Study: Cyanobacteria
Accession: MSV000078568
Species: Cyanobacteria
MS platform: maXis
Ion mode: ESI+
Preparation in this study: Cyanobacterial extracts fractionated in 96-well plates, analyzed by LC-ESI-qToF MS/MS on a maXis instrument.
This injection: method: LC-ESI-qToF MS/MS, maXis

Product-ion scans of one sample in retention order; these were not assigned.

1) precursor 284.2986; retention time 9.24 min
Dominant: [284.2955]
Minor: [93.0723 97.1012 102.0964 107.0933 121.1038 124.1339 130.9370 142.1232 191.1813 209.1462 248.2449 251.1794 265.2507 266.2984 268.3035 281.7423 282.2812]

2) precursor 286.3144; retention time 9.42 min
Dominant: [284.2919]
Intermediate: [122.0754 176.1026 211.2144 282.2729 283.8903 284.2425]

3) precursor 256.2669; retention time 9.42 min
Dominant: [256.2630]
Minor: [95.0835 98.9691 113.0627 114.1042 157.0899 169.9815 195.9112 200.1995 220.8885 233.0068 240.2596]

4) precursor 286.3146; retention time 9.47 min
Dominant: [286.3105]
Intermediate: [284.2965]
Minor: [83.0881 113.1326 195.1710 226.9541 232.9097 252.8723 268.2598 268.3055]

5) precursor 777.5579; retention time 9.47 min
Dominant: [226.9526 227.9488 424.9090 431.9081 439.3105 481.5366 497.3113 500.3087 508.8702 510.8594 513.6180 521.3085 523.3231 619.3090 653.4326 668.7642 693.4151 774.5249]

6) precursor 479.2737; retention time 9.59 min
Dominant: [477.3130]
Intermediate: [148.9295 175.0032 237.1451 269.2227 329.0659 332.8243 360.8332 365.2094 381.3019 408.9832 410.1715 413.7304 417.2945 432.3927 434.1949 475.8111 476.3290]

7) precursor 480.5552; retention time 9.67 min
Dominant: [480.5506]
Intermediate: [141.0526 226.9544 266.9741 327.0041 392.3354 477.3227 478.3159]
Minor: [242.2789 262.9181 297.0824 311.9394 339.2383 369.2026 397.2431 412.3471 423.8395 478.4893]

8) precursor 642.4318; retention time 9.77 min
Dominant: [642.4269]
Intermediate: [107.9664 118.0844 216.9339 226.9494 235.9114 342.8254 365.2739 472.0952 639.9536]
Minor: [159.0544 219.9196 301.2147 378.9103 508.7764 560.8556 573.4208 610.6917]

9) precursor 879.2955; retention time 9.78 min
Dominant: [471.1053 473.1003]
Intermediate: [116.0515 172.1176 270.0266 472.1102 474.1104 475.1007 522.5884]
Minor: [208.0825 226.9523 286.0385 334.8133 337.8721 362.8700 395.1432 480.7119 645.6013]

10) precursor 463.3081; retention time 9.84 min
Dominant: [463.3032]
Intermediate: [158.9642 233.1288 279.2022 309.8128 351.1739 353.2517 420.2496 430.2765 461.7975]
Minor: [349.3183]

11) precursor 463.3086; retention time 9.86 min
Dominant: [463.3029]
Minor: [158.9710 205.0783 214.2422 226.9491 243.9460 245.0871 272.1924 329.2098 330.8550 363.2505 376.7511 416.3856 460.2748 460.7900 461.3333 461.3604 461.7965]

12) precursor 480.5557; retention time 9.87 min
Dominant: [480.5501]
Intermediate: [174.1089 185.2081 201.0481 278.9323 330.2362 342.8691 437.0439 478.3333]
Minor: [477.3296 478.5411]

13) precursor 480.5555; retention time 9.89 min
Dominant: [444.0659 477.3152 477.3618 478.3200]
Intermediate: [158.9692 202.0963 223.0989 229.2576 243.9385 263.1272 281.0302 344.7953 357.2534 370.3300 392.2043 394.7904 425.1260 445.2706]

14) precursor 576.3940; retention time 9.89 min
Dominant: [139.0408 269.9475 271.8967 333.1641 406.2578 430.7585 442.8672 444.8506 451.2119 465.2199 505.3200 548.3353 565.4005 565.9045 569.9029 573.4012 573.8994 574.4107]

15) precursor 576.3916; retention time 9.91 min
Dominant: [576.3836]
Minor: [149.1019 175.1374 226.9519 238.9105 306.8933 358.7867 418.7042 442.8676 494.8083 496.2748 534.4343 540.8536 543.8572 565.3881 566.3885 573.9086 574.4135]

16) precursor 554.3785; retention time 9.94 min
Dominant: [554.3715]
Minor: [102.0685 226.9515 240.0481 264.1338 306.8920 312.3272 315.0592 315.1462 359.2898 376.8766 421.8069 473.1551 474.8668 518.3041 551.6230 551.8904 552.4029]

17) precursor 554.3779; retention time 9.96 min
Dominant: [554.3715]
Minor: [144.0809 158.9697 226.9500 259.9418 352.8967 420.8918 513.3083 524.4840 543.8682 544.3802 544.7176 551.3579 551.5934 551.6323 551.8999 552.3988 552.5900]

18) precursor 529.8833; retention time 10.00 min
Dominant: [123.1178 133.0830 219.1232 226.9492 239.0765 256.8663 287.1594 306.8974 329.2388 342.7144 415.0060 465.2203 496.3587 521.3705 521.7828 521.8718 527.3336 529.8766]

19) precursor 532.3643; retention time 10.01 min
Dominant: [532.3578]
Minor: [169.1990 178.0944 226.9521 330.2258 379.8484 465.2224 471.2460 471.7971 521.3549 522.8887 525.3492 529.3027 529.3749 529.8111 529.8807 530.3755 530.5217]

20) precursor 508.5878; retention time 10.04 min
Dominant: [508.5812]
Intermediate: [505.3539]
Minor: [105.0739 226.9524 256.2938 307.8992 313.2622 341.3528 371.1783 373.2078 381.4016 384.7166 392.2799 397.2229 439.1523 492.5795 499.3478 503.8550]

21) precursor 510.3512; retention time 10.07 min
Dominant: [508.5799 510.3457]
Intermediate: [373.2079 508.3585]
Minor: [184.8832 255.2961 262.8822 273.0337 282.1995 284.3232 285.2401 285.2939 302.8177 371.0515 484.2702 505.4100 507.9996 508.3002]

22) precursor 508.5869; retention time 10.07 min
Dominant: [508.5804]
Intermediate: [306.8870 371.1703]
Minor: [166.0859 178.8682 184.8805 232.1236 254.1399 285.2939 360.1752 362.9227 385.3880 391.8541 428.0616 475.4154 479.7520 499.8680 505.3608]

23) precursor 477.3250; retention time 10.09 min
Dominant: [477.3208]
Minor: [153.0874 158.9704 285.1903 306.8946 329.2363 338.1762 341.4158 358.3651 362.8742 365.1915 368.9313 373.2177 402.7045 442.0146 475.1020 475.3231 475.4044]

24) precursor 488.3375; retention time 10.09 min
Dominant: [488.3311]
Minor: [90.9815 117.0702 127.1478 144.0779 166.0888 348.9035 351.2048 353.3491 368.8052 454.7948 477.3322 481.3149 485.3419 485.8580 486.1081 486.3361 486.5046]

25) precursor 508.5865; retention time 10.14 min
Dominant: [508.5794]
Intermediate: [156.9506 226.9497 306.8999 506.5675]
Minor: [218.9881 232.9010 323.8554 371.2000 380.0196 461.4085 472.1110 474.3148 483.1768 487.8254 491.4191 491.5558 506.3735]

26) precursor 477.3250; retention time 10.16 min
Dominant: [477.3208]
Minor: [153.0523 159.8237 171.0647 226.9543 254.1318 348.0936 357.3900 358.3200 365.1960 418.2971 439.1447 457.3178 474.3756 474.8232 475.3203 475.3917 475.8087]

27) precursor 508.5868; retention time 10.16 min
Dominant: [508.5800]
Intermediate: [256.2629]
Minor: [158.9593 166.0889 184.8891 270.3148 278.2454 302.2265 306.8994 318.7929 329.2432 360.1609 418.2449 429.3566 489.8234 505.5141 506.3379 506.5663]

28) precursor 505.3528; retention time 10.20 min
Dominant: [256.3050 414.7783 503.5269 505.3513]
Intermediate: [135.0107 184.8970 219.1530 233.1987 270.3094 288.9212 321.8812 323.2074 327.0150 388.8622 438.4690 502.5015 503.3935 503.4300]

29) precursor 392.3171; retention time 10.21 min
Dominant: [392.3122]
Intermediate: [331.2679]
Minor: [65.8892 158.9622 184.9051 195.0406 226.9464 231.0607 240.9052 267.9375 284.2967 297.9440 324.0378 328.1783 332.2880 390.1779 390.2880 390.3313]

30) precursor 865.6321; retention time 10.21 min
Dominant: [865.6215]
Intermediate: [158.9691 226.9559 242.9422 252.8785 394.8862 463.8911 494.5574 524.8340 564.9025 566.8811 592.8090 598.8276 695.3722 728.7842 750.9071 861.5748 863.4907]

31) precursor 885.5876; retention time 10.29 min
Dominant: [494.5636 495.2978 496.2997]
Intermediate: [413.2636 495.5664 497.3026]
Minor: [226.9512 414.2698 522.5985 885.5811]

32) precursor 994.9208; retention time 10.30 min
Dominant: [522.5940]
Intermediate: [523.5980 524.6013 994.9125]
Minor: [158.9738 226.9489]

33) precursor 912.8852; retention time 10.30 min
Dominant: [522.5959 523.5984]
Intermediate: [259.1689 524.6063]

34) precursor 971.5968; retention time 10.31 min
Dominant: [494.5658 734.4393 938.5897 939.5946]
Intermediate: [226.9526 302.1805 362.9272 443.2404 466.5303 473.2513 495.3163 677.4036 679.4057 694.3618 704.4130 733.4344 843.4808 940.5910]

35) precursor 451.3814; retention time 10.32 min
Dominant: [413.2652 451.3760]
Minor: [89.8893 152.9221 171.0629 210.1082 226.9477 244.8318 277.0840 336.0452 357.1974 381.2986 391.2753 413.1472 414.2654 448.3612 448.8186]

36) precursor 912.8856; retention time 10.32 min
Dominant: [259.1693 522.5951 523.5993]
Intermediate: [203.1023 260.1719 524.6087]
Minor: [160.1204 226.9490 362.9277 372.1682 391.2817 413.3050 566.8953 585.4070 841.5179 859.5284 909.6408 909.9143]

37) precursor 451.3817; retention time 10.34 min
Dominant: [451.3765]
Intermediate: [413.2680]
Minor: [159.0293 210.1170 226.9494 268.7982 337.8428 338.3450 341.1653 342.3038]

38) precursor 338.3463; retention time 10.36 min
Dominant: [338.3413]
Intermediate: [303.3056 321.3159]
Minor: [107.0880 109.1021 111.1159 121.1001 123.1158 125.1340 156.1407 163.1450 170.1557 198.1854 205.1970 212.1990 221.2240 296.2986 322.3243]

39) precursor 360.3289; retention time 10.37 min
Dominant: [115.9701 158.9679 180.0257 219.1501 226.9505]
Intermediate: [165.8708 267.2669 276.1740]

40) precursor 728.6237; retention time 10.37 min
Dominant: [391.2808 392.2840]
Intermediate: [173.1729 184.8971 209.2496 300.1882 320.8691 391.3534 421.8955 457.8624 474.3796 475.4036 524.8160 554.4920 685.4346 708.5807 709.5921 726.5967]

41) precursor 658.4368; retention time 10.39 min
Dominant: [658.4296]
Intermediate: [184.8874 185.8810 201.1418 226.9512 228.1384 246.1491 250.8924 252.8713 274.1457 292.1591 314.1441 317.1781 456.8475 524.8231 546.2978 598.4042 599.4130]

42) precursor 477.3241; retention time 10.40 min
Dominant: [291.2692 474.8063 475.3247]
Intermediate: [125.0581 226.9498 228.2740]

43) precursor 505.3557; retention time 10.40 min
Dominant: [391.2795 505.3500]
Intermediate: [184.8895 188.9654 252.8729 255.2841 256.2676 320.2944 320.8661 321.8629 371.1585 388.8506 414.7841 438.9570 453.8004 461.3916 503.0783 503.4021]

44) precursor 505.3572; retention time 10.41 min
Dominant: [184.8875 188.9654 191.1853 218.9264 226.9438 253.8836 265.1855 284.3005 288.9200 320.8658 363.8039 389.8482 389.8876 445.3295 456.8499 488.2742 502.4906 503.8242]

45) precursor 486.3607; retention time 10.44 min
Dominant: [486.3562]
Minor: [210.1087 226.9519 262.1044 267.1598 307.0657 350.8172 353.8096 361.2005 362.9271 374.2253 390.7173 432.7658 442.9610 471.7981 480.5475 481.5525 483.5551]

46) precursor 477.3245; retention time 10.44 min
Dominant: [338.8392 475.3194 477.3196]
Intermediate: [119.0838 171.0659 182.8838 215.1761 219.9052 222.1087 234.1116 240.1185 243.1287 252.8951 256.2613 256.3123 305.2130 413.2753 468.5503]

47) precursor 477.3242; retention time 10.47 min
Dominant: [73.9923 153.0556 294.1128 339.0484 339.1437 364.0283 446.2980 460.8280 474.8142 475.3226 475.4090 475.4869]
Intermediate: [271.3130]

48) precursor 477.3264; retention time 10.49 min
Dominant: [474.4673 474.8178 475.3157 475.4074 477.3235]
Intermediate: [207.8534 242.2892 243.9430 252.1334 256.3001 263.1287 306.8954 397.8039 435.3667 475.1017 475.4616]

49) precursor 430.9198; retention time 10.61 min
Dominant: [226.9522]
Intermediate: [158.9656]
Minor: [90.9814 109.0997 184.8834 227.0814 227.9582 235.1447 294.9351 298.0297 320.8564 362.9279 366.0388 393.2977 395.1590 428.2293 428.7334 429.3212]

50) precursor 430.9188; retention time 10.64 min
Dominant: [226.9512]
Intermediate: [158.9641 227.9551 228.9561 429.3189]
Minor: [95.0874 184.8904 227.0780 320.8614 428.2260 428.3254 429.3707]

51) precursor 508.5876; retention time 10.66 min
Dominant: [508.5817]
Minor: [158.9667 188.1044 226.9499 245.8828 284.3333 306.8995 332.2799 413.2707 439.1526 469.7982 471.8013 488.2912 488.7805 504.9257 505.3454 506.3488 506.5692]

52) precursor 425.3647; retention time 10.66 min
Dominant: [425.3584]
Minor: [134.0941 161.1296 296.9932 298.3255 307.0967 338.8608 341.2060 390.2410 393.3690 419.8259 423.2210 423.3275]

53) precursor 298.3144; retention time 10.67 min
Dominant: [298.3118]
Intermediate: [184.8904]
Minor: [169.1914 184.9187 185.9133 233.0254 233.9013 249.8246 296.1808 296.3028]

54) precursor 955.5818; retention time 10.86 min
Dominant: [158.9637 164.2082 172.1184 175.0369 226.9525 248.0965 285.1086 357.1817 362.9299 424.4653 435.3639 466.5582 467.5449 487.4060 580.8975 719.8933 863.2849 953.6486]

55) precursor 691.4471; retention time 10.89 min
Dominant: [691.4426]
Intermediate: [205.0867 207.1046 226.9473 234.9925 251.0916 262.1089 342.1591 420.8852 464.2646 521.0887 576.4089 579.3150 632.4189 633.4335 687.9923 688.4704 689.4896]

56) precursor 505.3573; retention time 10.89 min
Dominant: [123.9299 226.9543 320.8622 388.8571 468.4639 503.4100 503.5310]
Intermediate: [143.9991 184.8884 256.2708 380.4466 389.8560 405.8180 422.4887 441.2743 462.3368 473.2405 503.8172]

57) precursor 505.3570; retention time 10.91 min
Dominant: [184.8866 320.8730 503.4099 505.3564]
Intermediate: [91.9795 185.8806 193.9064 243.2942 256.2973 270.3163 388.8505 390.8958 409.1141 445.7191 446.3496 498.7321 502.3415 502.5492]

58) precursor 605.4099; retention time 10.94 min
Dominant: [605.4042]
Intermediate: [402.3221 493.2797 495.2824 535.3937 601.4429 602.5270 603.4120 603.4664]
Minor: [225.0807 248.0949 321.1308 322.1463 330.8855 382.1341 388.8593 466.2275 602.4265]

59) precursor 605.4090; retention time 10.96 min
Dominant: [605.4044]
Intermediate: [493.2790 603.4086]
Minor: [90.9798 151.0760 158.9640 179.0739 207.0620 223.1492 225.0783 226.9510 381.1500 388.8567 404.9203 494.2790 536.7806 570.3459 603.5453]

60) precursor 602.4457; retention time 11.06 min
Dominant: [207.0667 225.0762 602.4396]
Intermediate: [151.0748 161.0581 179.0707 189.0509 208.0663 226.9490 321.1286 362.9246 378.1986 411.2916 433.2572 490.3103 493.2757 545.3820 600.4237]

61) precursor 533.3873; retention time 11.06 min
Dominant: [158.9633 226.9524 531.3763 531.4355 531.5347]
Intermediate: [142.9407 228.9603 282.2839 284.2945 355.1625 364.9324 400.8392 430.9007 440.2343 471.7959 476.3678 489.8031 530.5262]

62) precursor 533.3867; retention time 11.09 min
Dominant: [226.9497 533.3801]
Intermediate: [145.0972 158.9690 175.9549 228.9567 231.7872 284.2911 368.3766 442.3696 466.0022 473.3590 474.3522 495.8448 506.8252 530.5086 531.4313 531.4916]

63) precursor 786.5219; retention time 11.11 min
Dominant: [786.5119]
Intermediate: [171.9469 174.9403 198.0852 226.1650 226.9509 264.0977 300.1631 311.2300 318.1738 328.1964 346.1660 381.9000 430.9106 515.8817 534.2836 726.4943 727.5021]

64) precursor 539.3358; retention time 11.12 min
Dominant: [536.5777 537.5819]
Intermediate: [200.9545 284.2933 318.7944 537.3193 537.5171]
Minor: [135.0594 184.8891 252.7844 256.2709 283.2242 285.2945 320.8646 336.8345 441.2849 500.2849 537.4534]

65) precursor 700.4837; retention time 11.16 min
Dominant: [226.9522 430.9130 700.4792]
Intermediate: [158.9649 246.1485 256.1300 302.1414 307.1196 320.1531 360.9225 362.9256 416.2020 498.9054 520.3876 528.3299 566.8965 584.4053 640.4556]

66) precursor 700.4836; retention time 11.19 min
Dominant: [226.9514 700.4741]
Intermediate: [158.9653 256.1330 274.1409 320.1547 362.9326 416.2064 430.9191 498.9038 528.3282 566.8811 588.3467 640.4528]
Minor: [275.1461 302.1430 431.9171 641.4588]

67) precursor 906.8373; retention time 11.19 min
Dominant: [226.9515]
Intermediate: [158.9634 160.9658 259.2332 275.8407 362.9240 430.9079 519.3675 521.3621 569.3550 583.2581 634.8789 652.4178 702.8591 839.4918 840.5145 845.5225 846.5877]

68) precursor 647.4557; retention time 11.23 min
Dominant: [647.4496]
Intermediate: [226.9533 430.9120 447.9046 535.3257 645.5058]
Minor: [158.9634 362.9256 378.8956 379.9114 423.1947 442.8598 444.8701 515.8751 524.8088 527.4135 609.5183 644.9974]

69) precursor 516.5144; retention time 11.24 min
Dominant: [128.0790 155.0890 158.9622 181.0586 195.9959 226.9537 232.7952 243.9386 294.9467 311.9366 379.9342 419.3131 444.8576 447.3799 447.9062 476.5121 513.4116 516.5161]

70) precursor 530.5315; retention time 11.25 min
Dominant: [158.9643 226.9524 288.1331 528.5489 530.5342]
Intermediate: [183.0297 210.1179 255.9466 326.9405 362.9359 373.3766 379.3033 451.8238 463.1902 471.0233 471.4337 473.4021 498.9187]

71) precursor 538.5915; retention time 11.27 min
Dominant: [536.5783]
Intermediate: [284.2923 538.5867]
Minor: [175.0879 227.2020 242.9366 254.2840 270.3192 271.3207 280.3046 329.2509 336.9241 423.4758 441.2917 471.3336 471.7918 507.8444 520.5444]

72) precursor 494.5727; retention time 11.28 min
Dominant: [494.5676]
Minor: [226.9518 242.2833 270.3141 362.9265 492.5477]

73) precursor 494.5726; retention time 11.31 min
Dominant: [494.5681]
Minor: [226.9523 242.2861 270.3145 492.5492]

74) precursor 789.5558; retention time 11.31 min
Dominant: [789.5477]
Intermediate: [226.9496 227.9587 242.9286 279.0864 280.1014 330.2484 332.2008 353.1739 357.7782 362.9300 430.9178 617.4146 677.4496 678.4326 730.5270 786.5809 787.5076]
